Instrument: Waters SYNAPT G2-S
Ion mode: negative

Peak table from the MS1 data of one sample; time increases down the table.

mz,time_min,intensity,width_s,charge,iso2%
214.966,3.56,2.7e2,14,-,-
127.076,3.56,2.3e2,13,-,-
273.170,3.58,8.0e2,6,-,-
439.161,3.58,5.5e2,13,-,-
211.061,3.58,5.1e2,33,-,-
348.115,3.58,3.0e2,5,-,-
199.134,3.58,2.6e2,10,-,-
489.068,3.60,4.2e3,4,1,-
359.135,3.60,3.0e3,4,-,-
371.171,3.60,2.2e3,5,-,-
413.145,3.60,2.0e3,4,-,-
511.048,3.60,8.5e2,6,-,-
431.101,3.60,3.6e2,6,-,-
319.214,3.60,3.3e2,5,-,-
130.965,3.60,3.1e2,12,-,-
270.008,3.60,2.4e2,22,-,-
383.171,3.61,4.2e3,4,-,-
193.035,3.61,1.6e3,5,-,-
177.095,3.61,1.2e3,4,-,-
399.128,3.61,1.1e3,5,-,-
218.085,3.61,1.0e3,4,-,-
362.165,3.61,7.4e2,6,-,-
511.055,3.61,6.6e2,7,-,-
174.956,3.61,5.4e2,18,-,-
149.060,3.61,4.0e2,6,-,-
359.172,3.61,3.7e2,5,-,-
382.108,3.61,2.9e2,7,-,-
343.142,3.61,2.4e2,9,-,-
415.196,3.63,1.0e3,5,1,-
413.182,3.63,4.1e2,7,-,-
449.202,3.63,3.7e2,11,-,-
421.163,3.63,3.7e2,20,-,-
223.095,3.63,3.2e2,16,-,-
339.054,3.63,3.1e2,18,-,-
219.999,3.63,3.0e2,22,-,-
330.101,3.63,2.6e2,14,-,-
184.097,3.65,3.1e3,5,-,-
218.049,3.65,1.9e3,9,1,-
240.125,3.65,1.8e3,5,-,-
345.156,3.65,1.4e3,6,1,-
361.150,3.65,1.1e3,6,-,-
389.208,3.65,8.1e2,3,-,-
137.024,3.65,5.6e2,7,-,-
199.097,3.65,5.4e2,10,-,-
252.085,3.65,4.2e2,9,-,-
345.121,3.65,4.1e2,15,-,-
348.150,3.65,3.9e2,9,-,-
459.090,3.65,3.8e2,16,-,-
479.154,3.65,2.6e2,9,-,-
447.021,3.65,2.2e2,8,-,-
273.076,3.67,2.2e3,5,-,-
271.191,3.67,1.9e3,5,-,-
867.236,3.67,1.7e3,4,-,-
805.328,3.67,1.1e3,5,-,-
471.092,3.67,9.1e2,6,-,-
447.130,3.67,5.1e2,8,-,-
624.207,3.67,4.3e2,6,-,-
827.310,3.67,3.3e2,9,-,-
364.997,3.67,2.8e2,31,-,-
175.097,3.69,2.6e3,4,-,-
658.159,3.69,2.4e3,5,1,-
485.107,3.69,2.1e3,5,-,-
241.087,3.69,1.6e3,5,-,-
873.202,3.69,1.4e3,5,-,-
297.171,3.69,5.4e2,6,-,-
563.177,3.69,3.0e2,5,-,-
197.118,3.69,2.4e2,8,-,-
445.079,3.71,2.8e3,7,1,-
625.142,3.71,1.8e3,19,-,-
399.166,3.71,1.6e3,5,-,-
267.122,3.71,9.4e2,11,-,-
435.224,3.71,6.4e2,8,1,-
281.139,3.71,2.8e2,12,-,-
313.164,3.71,2.7e2,15,-,-
445.106,3.73,1.7e3,5,-,-
272.054,3.73,1.4e3,4,-,-
319.139,3.73,1.3e3,6,-,-
622.194,3.73,1.3e3,5,-,-
267.125,3.73,1.1e3,6,-,-
204.998,3.73,1.1e3,13,-,-
493.093,3.73,9.9e2,7,-,-
871.231,3.73,6.9e2,5,-,-
318.041,3.73,6.9e2,3,-,-
666.147,3.73,6.5e2,4,-,-
232.977,3.73,4.1e2,17,-,-
499.216,3.73,3.8e2,5,-,-
502.018,3.73,3.4e2,8,-,-
409.141,3.75,2.9e3,4,-,-
879.218,3.75,1.9e3,6,-,-
462.052,3.75,1.3e3,5,-,-
344.118,3.75,1.2e3,8,-,-
311.148,3.75,8.8e2,7,-,-
443.191,3.75,8.2e2,6,-,-
740.258,3.75,7.4e2,4,-,-
331.140,3.75,6.7e2,5,-,-
266.107,3.75,5.2e2,11,-,-
461.109,3.75,4.4e2,5,-,-
395.138,3.75,4.2e2,6,-,-
672.129,3.75,3.4e2,4,-,-
510.044,3.75,3.1e2,5,-,-
